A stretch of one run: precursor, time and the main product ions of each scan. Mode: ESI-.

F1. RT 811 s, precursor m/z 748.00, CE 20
747.91 ... 1000;
688.39 ... 783;
303.22 ... 727;
748.40 ... 557;
687.35 ... 453;
329.16 ... 434;
374.95 ... 377;
462.16 ... 321;
466.15 ... 283;
667.97 ... 283;
325.99 ... 255;
444.25 ... 255;
727.87 ... 255;
543.91 ... 236;
480.89 ... 217;
487.91 ... 217;
659.89 ... 217;
687.80 ... 208;
281.25 ... 198;
304.15 ... 198;
454.05 ... 198;
308.96 ... 170;
443.95 ... 170;
462.42 ... 170;
511.30 ... 170;
397.91 ... 160;
463.85 ... 160;
501.91 ... 160;
568.00 ... 151;
623.91 ... 151;
354.85 ... 141;
367.94 ... 141;
420.94 ... 141;
434.95 ... 141;
503.87 ... 141;
259.11 ... 132

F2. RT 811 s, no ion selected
745.50 ... 1000;
718.31 ... 292;
804.25 ... 231;
411.50 ... 154;
767.36 ... 154;
773.82 ... 154;
431.50 ... 92;
790.88 ... 92;
794.60 ... 92;
639.50 ... 62;
582.29 ... 46

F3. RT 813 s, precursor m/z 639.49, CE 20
639.86 ... 1000;
639.39 ... 458;
580.02 ... 383;
619.80 ... 342;
519.87 ... 325;
538.89 ... 317;
430.96 ... 267;
593.45 ... 233;
413.97 ... 225;
434.94 ... 208;
442.90 ... 208;
381.30 ... 200;
454.84 ... 183;
455.90 ... 183;
487.94 ... 183;
356.95 ... 175;
493.89 ... 175;
599.89 ... 158;
354.97 ... 150;
376.96 ... 150;
308.15 ... 142;
559.85 ... 142;
432.88 ... 133;
558.95 ... 133;
371.01 ... 125;
370.07 ... 117;
404.89 ... 108;
417.93 ... 108;
112.96 ... 100;
318.05 ... 100;
389.05 ... 100;
422.95 ... 100;
447.10 ... 100;
374.81 ... 92;
395.04 ... 92;
339.17 ... 83

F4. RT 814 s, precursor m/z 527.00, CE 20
526.91 ... 1000;
486.92 ... 288;
506.90 ... 257;
446.91 ... 256;
422.99 ... 203;
426.92 ... 200;
382.97 ... 194;
466.94 ... 186;
342.98 ... 185;
314.99 ... 165;
360.98 ... 165;
402.93 ... 163;
362.99 ... 157;
318.96 ... 153;
323.00 ... 149;
356.99 ... 134;
406.90 ... 134;
418.87 ... 126;
381.02 ... 112;
420.93 ... 111;
527.29 ... 111;
334.99 ... 109;
400.94 ... 106;
378.95 ... 97;
313.03 ... 92;
367.02 ... 88;
481.37 ... 88;
388.99 ... 82;
307.02 ... 79;
344.99 ... 74;
302.92 ... 66;
346.98 ... 65;
340.96 ... 62;
398.94 ... 62;
393.00 ... 57;
358.93 ... 55

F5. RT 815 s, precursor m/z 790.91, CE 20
790.82 ... 1000;
730.38 ... 790;
566.85 ... 642;
586.99 ... 558;
452.95 ... 547;
440.98 ... 421;
544.91 ... 421;
731.05 ... 421;
690.95 ... 400;
382.96 ... 379;
520.99 ... 358;
606.90 ... 358;
328.95 ... 337;
448.92 ... 316;
552.85 ... 295;
770.89 ... 295;
364.90 ... 284;
791.22 ... 284;
590.91 ... 274;
750.87 ... 274;
375.04 ... 263;
465.02 ... 263;
522.93 ... 263;
307.08 ... 253;
366.93 ... 253;
490.02 ... 253;
529.00 ... 253;
546.92 ... 253;
666.94 ... 253;
564.95 ... 242;
343.11 ... 232;
379.07 ... 232;
424.96 ... 232;
502.85 ... 232;
506.90 ... 232;
512.84 ... 232

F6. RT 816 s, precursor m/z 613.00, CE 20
612.93 ... 1000;
408.98 ... 496;
592.90 ... 445;
512.90 ... 438;
468.95 ... 408;
552.93 ... 401;
448.92 ... 397;
532.97 ... 390;
572.97 ... 371;
428.94 ... 360;
384.99 ... 349;
452.91 ... 331;
389.00 ... 302;
492.92 ... 298;
404.97 ... 283;
339.05 ... 235;
432.95 ... 235;
446.96 ... 235;
355.12 ... 217;
362.94 ... 206;
352.93 ... 202;
418.96 ... 198;
422.95 ... 198;
505.05 ... 195;
382.91 ... 191;
367.03 ... 177;
426.93 ... 177;
440.86 ... 173;
488.89 ... 173;
376.95 ... 169;
364.94 ... 165;
348.99 ... 158;
344.99 ... 154;
368.95 ... 154;
508.87 ... 154;
406.96 ... 147

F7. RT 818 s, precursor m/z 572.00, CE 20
571.93 ... 1000;
551.90 ... 646;
467.95 ... 513;
511.95 ... 460;
531.92 ... 420;
431.93 ... 363;
411.95 ... 257;
363.98 ... 252;
471.95 ... 243;
407.96 ... 234;
491.92 ... 217;
314.95 ... 186;
387.99 ... 177;
385.97 ... 168;
448.01 ... 168;
342.95 ... 146;
306.00 ... 137;
427.93 ... 128;
381.96 ... 124;
340.91 ... 115;
347.96 ... 115;
367.94 ... 115;
403.95 ... 97;
529.02 ... 97;
318.00 ... 93;
383.92 ... 93;
443.89 ... 93;
305.07 ... 89;
327.05 ... 89;
466.14 ... 89;
451.90 ... 84;
536.33 ... 80;
333.08 ... 75;
481.95 ... 75;
328.01 ... 71;
376.14 ... 71

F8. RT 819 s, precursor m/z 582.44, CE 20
536.44 ... 1000;
562.95 ... 894;
415.00 ... 807;
418.94 ... 719;
398.94 ... 666;
523.00 ... 666;
462.99 ... 649;
582.41 ... 649;
378.89 ... 632;
502.90 ... 561;
338.96 ... 509;
497.05 ... 474;
542.97 ... 474;
522.81 ... 438;
327.00 ... 421;
359.00 ... 421;
438.85 ... 386;
482.88 ... 368;
392.01 ... 351;
403.06 ... 351;
311.05 ... 316;
313.10 ... 316;
363.05 ... 316;
365.05 ... 316;
371.13 ... 316;
454.04 ... 316;
309.92 ... 281;
340.92 ... 281;
375.04 ... 281;
412.89 ... 281;
434.95 ... 281;
455.90 ... 281;
456.98 ... 281;
458.99 ... 263;
392.95 ... 246;
323.16 ... 228

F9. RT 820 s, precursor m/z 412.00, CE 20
411.94 ... 1000;
391.96 ... 303;
351.96 ... 247;
371.95 ... 221;
331.99 ... 135;
322.06 ... 93;
312.00 ... 81;
306.03 ... 77;
343.94 ... 77;
304.04 ... 76;
323.99 ... 69;
307.97 ... 66;
248.09 ... 54;
368.13 ... 51;
394.20 ... 45;
363.96 ... 44;
350.23 ... 40;
288.00 ... 35;
366.00 ... 32;
246.00 ... 30;
352.28 ... 30;
273.98 ... 29;
194.25 ... 25;
279.09 ... 25;
276.00 ... 24;
327.92 ... 24;
218.13 ... 20;
366.97 ... 20;
379.91 ... 20;
226.01 ... 19;
228.09 ... 17;
295.95 ... 17;
310.11 ... 17;
332.42 ... 17;
285.06 ... 15;
303.10 ... 15

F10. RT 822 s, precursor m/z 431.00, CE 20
430.92 ... 1000;
390.92 ... 409;
370.95 ... 387;
410.89 ... 352;
306.97 ... 251;
330.98 ... 231;
350.97 ... 203;
303.02 ... 189;
310.97 ... 188;
326.96 ... 171;
304.99 ... 138;
345.02 ... 116;
342.94 ... 106;
266.97 ... 103;
371.27 ... 88;
382.92 ... 75;
362.95 ... 70;
278.98 ... 65;
301.15 ... 65;
346.93 ... 60;
361.00 ... 60;
227.08 ... 55;
322.96 ... 53;
298.96 ... 51;
334.89 ... 51;
223.04 ... 50;
243.02 ... 47;
389.02 ... 42;
168.98 ... 40;
283.01 ... 38;
411.31 ... 37;
431.26 ... 37;
274.95 ... 33;
220.96 ... 30;
287.02 ... 30;
367.19 ... 30

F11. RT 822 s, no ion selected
744.87 ... 1000;
718.85 ... 200;
426.43 ... 182;
882.00 ... 164;
770.25 ... 146;
542.40 ... 127;
401.88 ... 109;
728.29 ... 55

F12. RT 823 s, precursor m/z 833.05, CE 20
773.42 ... 1000;
309.28 ... 720;
310.25 ... 603;
508.21 ... 356;
772.45 ... 352;
281.21 ... 301;
832.80 ... 226;
283.24 ... 218;
507.35 ... 167;
282.18 ... 130;
509.23 ... 130;
563.04 ... 130;
413.00 ... 125;
354.98 ... 121;
400.96 ... 113;
658.80 ... 113;
454.95 ... 109;
588.90 ... 96;
366.95 ... 92;
281.49 ... 88;
307.15 ... 88;
584.85 ... 88;
488.95 ... 84;
812.85 ... 84;
668.97 ... 75;
309.70 ... 71;
336.98 ... 71;
752.93 ... 71;
554.94 ... 67;
600.81 ... 67;
548.79 ... 63;
534.96 ... 59;
612.91 ... 59;
508.43 ... 54;
255.17 ... 50;
370.92 ... 50

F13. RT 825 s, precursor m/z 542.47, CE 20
502.90 ... 1000;
339.04 ... 960;
482.90 ... 884;
522.89 ... 783;
358.95 ... 738;
398.95 ... 707;
319.01 ... 631;
378.96 ... 616;
462.91 ... 530;
442.95 ... 525;
418.99 ... 414;
350.99 ... 384;
438.96 ... 384;
481.93 ... 359;
364.99 ... 343;
402.94 ... 343;
496.33 ... 338;
298.96 ... 323;
356.98 ... 323;
396.98 ... 318;
387.01 ... 303;
382.96 ... 298;
361.05 ... 283;
474.18 ... 283;
498.97 ... 263;
321.04 ... 243;
395.01 ... 243;
422.91 ... 243;
314.99 ... 237;
352.97 ... 227;
242.22 ... 222;
329.00 ... 212;
354.99 ... 212;
301.01 ... 207;
370.97 ... 202;
332.99 ... 197

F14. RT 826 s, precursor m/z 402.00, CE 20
401.95 ... 1000;
314.04 ... 388;
318.02 ... 378;
321.95 ... 309;
381.92 ... 306;
361.96 ... 293;
342.05 ... 290;
300.05 ... 251;
302.00 ... 205;
333.95 ... 186;
322.50 ... 147;
360.02 ... 124;
298.08 ... 117;
271.96 ... 104;
121.20 ... 88;
258.00 ... 85;
278.02 ... 81;
305.89 ... 75;
337.99 ... 72;
211.15 ... 59;
172.06 ... 49;
233.05 ... 49;
353.98 ... 49;
246.10 ... 39;
253.28 ... 39;
303.90 ... 39;
127.12 ... 33;
179.14 ... 33;
292.14 ... 33;
347.92 ... 33;
363.83 ... 33;
230.04 ... 29;
263.86 ... 29;
317.01 ... 29;
338.97 ... 29;
315.99 ... 26

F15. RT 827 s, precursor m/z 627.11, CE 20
626.90 ... 1000;
442.92 ... 483;
566.92 ... 384;
506.93 ... 357;
606.89 ... 333;
526.89 ... 317;
382.94 ... 315;
546.90 ... 315;
462.92 ... 312;
482.90 ... 293;
402.98 ... 272;
422.90 ... 269;
586.87 ... 267;
486.90 ... 256;
420.95 ... 221;
392.96 ... 200;
466.93 ... 197;
355.00 ... 192;
377.06 ... 187;
400.98 ... 181;
458.90 ... 171;
440.92 ... 160;
352.96 ... 149;
391.00 ... 144;
374.94 ... 141;
322.98 ... 136;
359.04 ... 136;
446.87 ... 136;
460.98 ... 136;
500.98 ... 133;
522.85 ... 133;
434.84 ... 131;
324.99 ... 128;
396.96 ... 128;
398.91 ... 128;
305.06 ... 125

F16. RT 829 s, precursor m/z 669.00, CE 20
668.90 ... 1000;
608.97 ... 334;
648.87 ... 312;
484.90 ... 289;
568.90 ... 249;
588.88 ... 220;
464.87 ... 211;
628.87 ... 211;
528.91 ... 206;
506.94 ... 200;
548.88 ... 197;
444.99 ... 193;
504.94 ... 191;
524.92 ... 177;
482.98 ... 168;
584.91 ... 141;
564.85 ... 139;
424.95 ... 123;
374.95 ... 117;
459.01 ... 112;
433.00 ... 110;
560.88 ... 108;
376.96 ... 105;
462.91 ... 105;
378.98 ... 99;
418.93 ... 99;
438.92 ... 99;
402.98 ... 96;
408.98 ... 90;
500.94 ... 90;
420.98 ... 87;
468.86 ... 87;
392.94 ... 85;
298.96 ... 81;
344.99 ... 81;
384.99 ... 81

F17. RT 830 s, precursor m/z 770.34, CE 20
281.25 ... 1000;
770.44 ... 922;
309.27 ... 359;
709.89 ... 281;
506.21 ... 272;
464.85 ... 175;
718.35 ... 175;
255.26 ... 165;
307.24 ... 146;
506.69 ... 136;
670.81 ... 117;
393.09 ... 97;
443.93 ... 97;
543.87 ... 97;
458.81 ... 78;
481.00 ... 78;
521.04 ... 78;
401.94 ... 58;
446.94 ... 58;
605.91 ... 49;
720.38 ... 49;
419.88 ... 39;
464.15 ... 39;
480.11 ... 39;
506.00 ... 39

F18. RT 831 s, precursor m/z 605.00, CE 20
604.94 ... 1000;
458.89 ... 990;
564.90 ... 930;
584.88 ... 830;
524.86 ... 810;
544.91 ... 710;
360.95 ... 690;
420.95 ... 590;
460.93 ... 560;
440.89 ... 540;
480.89 ... 530;
438.85 ... 520;
356.96 ... 510;
484.90 ... 500;
380.96 ... 470;
392.91 ... 470;
436.91 ... 470;
395.01 ... 460;
504.89 ... 450;
340.96 ... 380;
416.91 ... 350;
396.98 ... 340;
400.87 ... 330;
414.92 ... 330;
303.06 ... 320;
331.01 ... 320;
478.95 ... 320;
373.04 ... 310;
411.03 ... 300;
444.95 ... 300;
456.94 ... 300;
435.07 ... 280;
336.91 ... 270;
464.85 ... 270;
306.95 ... 260;
342.99 ... 260

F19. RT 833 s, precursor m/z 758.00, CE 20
757.83 ... 1000;
737.88 ... 667;
697.86 ... 597;
717.86 ... 457;
385.94 ... 403;
593.85 ... 395;
637.89 ... 395;
494.08 ... 380;
473.91 ... 372;
337.25 ... 357;
577.88 ... 357;
657.95 ... 357;
636.01 ... 349;
505.93 ... 333;
617.94 ... 310;
677.91 ... 302;
460.92 ... 295;
347.10 ... 287;
653.86 ... 287;
365.00 ... 279;
491.99 ... 271;
453.96 ... 264;
529.90 ... 264;
554.08 ... 264;
589.93 ... 264;
452.90 ... 256;
533.90 ... 248;
527.91 ... 240;
307.89 ... 233;
355.09 ... 233;
409.99 ... 233;
463.98 ... 217;
739.86 ... 217;
412.00 ... 202;
597.94 ... 202;
569.89 ... 194

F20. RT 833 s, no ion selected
833.39 ... 1000;
807.16 ... 717;
773.11 ... 652;
744.77 ... 391;
408.00 ... 217;
468.00 ... 174;
657.40 ... 130

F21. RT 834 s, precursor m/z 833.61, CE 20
773.40 ... 1000;
309.26 ... 655;
310.27 ... 594;
509.24 ... 320;
508.28 ... 299;
281.20 ... 295;
282.21 ... 169;
284.30 ... 147;
283.24 ... 133;
774.24 ... 83;
772.49 ... 54;
506.32 ... 50;
534.26 ... 36;
507.26 ... 32

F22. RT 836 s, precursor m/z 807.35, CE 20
747.39 ... 1000;
255.24 ... 549;
509.25 ... 437;
747.50 ... 423;
500.89 ... 366;
256.22 ... 338;
483.00 ... 169;
284.24 ... 141;
508.21 ... 127;
507.16 ... 99;
483.22 ... 85;
542.82 ... 85;
583.00 ... 56

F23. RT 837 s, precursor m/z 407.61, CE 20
407.21 ... 1000;
407.95 ... 728;
387.24 ... 395;
367.97 ... 283;
387.97 ... 182;
327.99 ... 149;
347.99 ... 124;
323.02 ... 110;
323.96 ... 76;
389.22 ... 73;
304.05 ... 69;
360.03 ... 67;
321.99 ... 64;
276.02 ... 60;
299.96 ... 53;
388.20 ... 53;
199.06 ... 48;
343.98 ... 48;
298.01 ... 39;
216.05 ... 37;
379.90 ... 37;
308.14 ... 35;
159.40 ... 32;
389.55 ... 32;
363.26 ... 30;
244.00 ... 28;
361.03 ... 28;
286.01 ... 27;
362.00 ... 27;
366.99 ... 27;
390.01 ... 27;
307.95 ... 25;
320.06 ... 25;
338.05 ... 25;
339.23 ... 25;
340.23 ... 25

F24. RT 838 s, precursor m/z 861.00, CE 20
800.49 ... 1000;
820.84 ... 350;
720.85 ... 319;
860.80 ... 280;
596.89 ... 269;
335.00 ... 257;
636.89 ... 234;
740.91 ... 230;
492.93 ... 214;
616.88 ... 206;
840.87 ... 206;
393.00 ... 191;
676.87 ... 187;
438.85 ... 163;
576.95 ... 160;
860.99 ... 156;
760.98 ... 152;
306.98 ... 148;
405.00 ... 148;
660.93 ... 148;
800.81 ... 148;
780.81 ... 144;
326.94 ... 140;
372.95 ... 140;
396.85 ... 140;
506.95 ... 136;
696.81 ... 136;
430.93 ... 132;
656.84 ... 128;
801.52 ... 128;
680.97 ... 125;
309.31 ... 121;
426.96 ... 121;
496.90 ... 121;
618.97 ... 113;
548.89 ... 109

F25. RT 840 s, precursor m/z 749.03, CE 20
748.86 ... 1000;
728.88 ... 876;
708.89 ... 704;
544.87 ... 441;
648.86 ... 435;
460.92 ... 414;
500.97 ... 400;
332.95 ... 393;
464.91 ... 393;
602.97 ... 393;
498.87 ... 379;
688.94 ... 379;
524.85 ... 352;
484.87 ... 345;
600.87 ... 345;
608.85 ... 345;
628.91 ... 345;
668.86 ... 345;
438.93 ... 338;
512.89 ... 331;
564.92 ... 331;
642.93 ... 331;
649.41 ... 317;
376.95 ... 290;
432.92 ... 283;
381.00 ... 269;
424.90 ... 269;
514.97 ... 269;
540.86 ... 269;
588.90 ... 269;
584.95 ... 255;
504.89 ... 248;
624.88 ... 241;
444.92 ... 234;
458.92 ... 228;
482.96 ... 228

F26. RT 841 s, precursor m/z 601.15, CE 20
600.92 ... 1000;
580.94 ... 669;
416.91 ... 551;
396.93 ... 493;
560.95 ... 493;
456.94 ... 372;
436.97 ... 355;
540.97 ... 338;
376.93 ... 311;
440.91 ... 281;
500.90 ... 277;
434.92 ... 274;
412.90 ... 247;
520.91 ... 243;
480.90 ... 216;
414.92 ... 196;
390.93 ... 172;
373.01 ... 169;
420.95 ... 169;
465.17 ... 162;
320.95 ... 159;
476.98 ... 155;
341.02 ... 145;
321.95 ... 142;
496.88 ... 142;
328.98 ... 139;
388.93 ... 139;
473.01 ... 139;
304.98 ... 135;
460.92 ... 135;
394.95 ... 132;
463.00 ... 132;
363.05 ... 128;
366.95 ... 128;
316.95 ... 125;
450.95 ... 122

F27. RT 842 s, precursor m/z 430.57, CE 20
430.92 ... 1000;
390.90 ... 313;
370.94 ... 295;
410.91 ... 286;
330.98 ... 268;
306.92 ... 223;
350.95 ... 221;
327.01 ... 176;
220.97 ... 173;
325.10 ... 135;
266.98 ... 131;
308.90 ... 128;
344.95 ... 119;
322.99 ... 104;
304.97 ... 99;
347.00 ... 97;
247.05 ... 74;
299.00 ... 70;
366.92 ... 70;
328.04 ... 63;
239.01 ... 61;
310.95 ... 61;
286.99 ... 50;
303.02 ... 47;
256.97 ... 45;
283.06 ... 34;
327.40 ... 32;
342.88 ... 29;
167.07 ... 27;
363.30 ... 27;
370.10 ... 27;
316.95 ... 25;
243.04 ... 23;
351.62 ... 23;
402.96 ... 20;
285.05 ... 18

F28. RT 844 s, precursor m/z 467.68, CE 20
467.95 ... 1000;
467.34 ... 678;
407.94 ... 467;
447.93 ... 285;
427.94 ... 248;
387.94 ... 233;
304.00 ... 215;
323.98 ... 207;
316.94 ... 196;
367.96 ... 185;
343.95 ... 122;
421.32 ... 122;
306.08 ... 115;
330.15 ... 111;
363.98 ... 107;
403.96 ... 104;
230.93 ... 100;
341.00 ... 100;
379.99 ... 100;
386.98 ... 96;
248.10 ... 89;
340.10 ... 85;
386.01 ... 85;
321.98 ... 81;
202.00 ... 78;
357.95 ... 78;
389.90 ... 78;
398.95 ... 78;
365.94 ... 74;
383.97 ... 70;
298.20 ... 67;
328.08 ... 67;
342.04 ... 67;
417.15 ... 67;
318.04 ... 59;
311.02 ... 56

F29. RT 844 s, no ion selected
833.10 ... 1000;
744.83 ... 646;
806.88 ... 508

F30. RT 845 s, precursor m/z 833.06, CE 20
773.39 ... 1000;
309.30 ... 626;
281.21 ... 411;
310.26 ... 332;
508.25 ... 300;
509.24 ... 232;
772.44 ... 226;
282.25 ... 205;
407.00 ... 158;
535.27 ... 116;
284.18 ... 95;
544.95 ... 95;
283.24 ... 74;
461.04 ... 74;
626.86 ... 74;
507.27 ... 63;
518.80 ... 63;
532.98 ... 63;
561.05 ... 63;
323.18 ... 53;
450.95 ... 47;
516.94 ... 42;
330.31 ... 37;
366.94 ... 37;
498.94 ... 37;
538.84 ... 32;
724.88 ... 32;
832.90 ... 32

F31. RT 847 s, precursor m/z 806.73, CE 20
746.41 ... 1000;
255.22 ... 722;
508.26 ... 344;
283.23 ... 272;
282.85 ... 117;
481.23 ... 72;
745.43 ... 60;
766.80 ... 60;
542.80 ... 54;
256.20 ... 51;
255.86 ... 45;
282.29 ... 45;
480.27 ... 45;
494.97 ... 39;
727.05 ... 36

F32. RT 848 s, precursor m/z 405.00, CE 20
359.01 ... 1000;
404.98 ... 871;
301.05 ... 594;
316.98 ... 376;
384.91 ... 366;
344.95 ... 337;
240.95 ... 327;
305.06 ... 208;
325.00 ... 198;
285.10 ... 158;
237.02 ... 139;
281.00 ... 139;
387.16 ... 139;
405.32 ... 139;
364.91 ... 129;
257.09 ... 89;
362.05 ... 89;
132.97 ... 79;
233.00 ... 79;
261.07 ... 79;
321.06 ... 40

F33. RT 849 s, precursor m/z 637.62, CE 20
637.91 ... 1000;
591.46 ... 655;
617.88 ... 427;
577.90 ... 389;
597.91 ... 300;
537.91 ... 248;
557.95 ... 238;
325.35 ... 236;
433.92 ... 236;
493.94 ... 222;
413.94 ... 218;
637.45 ... 208;
473.94 ... 177;
409.95 ... 175;
477.94 ... 171;
453.90 ... 157;
379.96 ... 151;
394.02 ... 131;
533.89 ... 131;
388.08 ... 125;
497.93 ... 115;
411.98 ... 113;
368.02 ... 109;
517.92 ... 109;
389.94 ... 105;
298.84 ... 101;
426.00 ... 101;
355.02 ... 97;
312.11 ... 95;
377.99 ... 93;
513.94 ... 93;
304.96 ... 91;
403.96 ... 91;
531.95 ... 89;
429.06 ... 85;
338.06 ... 81

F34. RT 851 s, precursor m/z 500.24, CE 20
499.96 ... 1000;
479.94 ... 385;
439.92 ... 381;
459.95 ... 341;
419.93 ... 264;
399.95 ... 249;
316.01 ... 238;
375.97 ... 167;
335.99 ... 166;
310.01 ... 154;
395.95 ... 141;
355.97 ... 132;
356.99 ... 129;
379.93 ... 129;
336.98 ... 112;
314.03 ... 111;
351.99 ... 110;
242.20 ... 103;
316.98 ... 103;
359.92 ... 101;
308.00 ... 98;
354.01 ... 97;
328.11 ... 95;
391.96 ... 95;
393.99 ... 91;
242.95 ... 90;
420.94 ... 90;
328.99 ... 84;
330.11 ... 82;
309.06 ... 81;
373.97 ... 77;
331.97 ... 76;
441.94 ... 76;
319.99 ... 74;
340.02 ... 73;
344.02 ... 73

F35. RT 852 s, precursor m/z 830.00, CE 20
769.43 ... 1000;
770.40 ... 840;
281.20 ... 247;
506.26 ... 184;
405.90 ... 108;
307.24 ... 81;
623.96 ... 75;
770.84 ... 75;
547.03 ... 72;
771.22 ... 48;
404.46 ... 45;
330.97 ... 42;
581.88 ... 42;
605.94 ... 42;
645.80 ... 42;
729.97 ... 42;
371.94 ... 39;
789.85 ... 39;
508.21 ... 36;
560.03 ... 36;
630.77 ... 36;
255.33 ... 30;
305.18 ... 30;
829.93 ... 30

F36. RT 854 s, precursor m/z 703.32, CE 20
682.91 ... 1000;
458.90 ... 637;
514.88 ... 625;
438.94 ... 550;
518.87 ... 537;
396.91 ... 525;
404.95 ... 525;
542.90 ... 500;
426.90 ... 487;
498.95 ... 463;
448.90 ... 450;
577.00 ... 450;
602.90 ... 437;
478.95 ... 425;
483.08 ... 413;
354.95 ... 400;
582.90 ... 400;
472.96 ... 388;
508.84 ... 375;
395.00 ... 362;
255.23 ... 350;
419.00 ... 350;
622.88 ... 350;
436.99 ... 337;
450.92 ... 325;
522.84 ... 325;
556.84 ... 325;
536.99 ... 313;
643.05 ... 313;
325.05 ... 300;
467.01 ... 287;
496.91 ... 287;
516.90 ... 287;
414.87 ... 275;
662.85 ... 275;
407.92 ... 262

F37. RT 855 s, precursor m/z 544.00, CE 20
543.96 ... 1000;
483.93 ... 305;
380.01 ... 273;
443.91 ... 224;
503.89 ... 224;
403.93 ... 217;
523.91 ... 200;
463.92 ... 196;
360.00 ... 177;
423.93 ... 177;
419.88 ... 151;
345.96 ... 130;
375.97 ... 128;
303.90 ... 117;
378.09 ... 117;
333.98 ... 107;
340.07 ... 107;
357.98 ... 100;
399.97 ... 96;
336.01 ... 93;
335.00 ... 91;
397.95 ... 84;
383.86 ... 75;
475.93 ... 72;
437.95 ... 68;
455.95 ... 68;
385.91 ... 65;
352.02 ... 63;
384.85 ... 63;
312.03 ... 58;
375.03 ... 58;
390.03 ... 58;
316.02 ... 56;
363.97 ... 56;
459.86 ... 56;
318.08 ... 54

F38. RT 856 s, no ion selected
806.20 ... 1000;
833.29 ... 812;
746.00 ... 396;
766.62 ... 271;
490.00 ... 167;
773.40 ... 125;
521.00 ... 83;
795.29 ... 62

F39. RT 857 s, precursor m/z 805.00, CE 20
745.44 ... 1000;
255.26 ... 948;
281.20 ... 788;
744.40 ... 276;
282.23 ... 264;
256.24 ... 201;
480.24 ... 155;
253.17 ... 115;
484.85 ... 103;
699.03 ... 98;
506.20 ... 92;
507.15 ... 92;
584.97 ... 92;
684.92 ... 92;
580.90 ... 86;
804.82 ... 80;
256.58 ... 69;
412.90 ... 69;
482.89 ... 69;
516.95 ... 69;
644.90 ... 69;
488.33 ... 63;
358.93 ... 57;
745.03 ... 57;
343.04 ... 52;
389.05 ... 52;
704.91 ... 52;
394.86 ... 46;
468.96 ... 40;
300.99 ... 34;
311.99 ... 34;
416.98 ... 34;
420.97 ... 34;
618.99 ... 34;
640.83 ... 34;
745.88 ... 34

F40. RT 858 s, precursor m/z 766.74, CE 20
303.25 ... 1000;
334.93 ... 911;
331.22 ... 645;
706.39 ... 600;
337.09 ... 578;
766.91 ... 533;
364.89 ... 467;
626.80 ... 467;
526.92 ... 422;
582.90 ... 422;
364.20 ... 400;
416.90 ... 400;
522.81 ... 400;
706.90 ... 400;
520.97 ... 355;
516.91 ... 333;
546.86 ... 333;
347.00 ... 267;
372.90 ... 267;
418.80 ... 267;
440.96 ... 267;
482.88 ... 267;
487.02 ... 267;
646.86 ... 244;
726.80 ... 244;
480.18 ... 222;
562.92 ... 222;
746.89 ... 222;
514.82 ... 200;
305.25 ... 178;
560.89 ... 156;
323.03 ... 133;
378.92 ... 133;
473.93 ... 133;
491.08 ... 133;
766.39 ... 133

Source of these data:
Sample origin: Mus musculus
Instrument: ABI Sciex 5500 QTrap
Study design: Lipidomics of mouse embryonic lenses at E18.5 comparing Gpx4 knockout with wild type to test how GPX4 loss affects phospholipids and oxidized phospholipids. Four pooled lens samples per genotype were each acquired with three scan types.
Time: embryonic day 18.5
Material: embryonic eye lens
Genotype: wild type
Method: precursor scan 283, negative mode, C18
This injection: sample source: Eye lens tissue
Study: Deficiency in glutathione peroxidase 4 (GPX4) results in abnormal lens development and newborn cataract
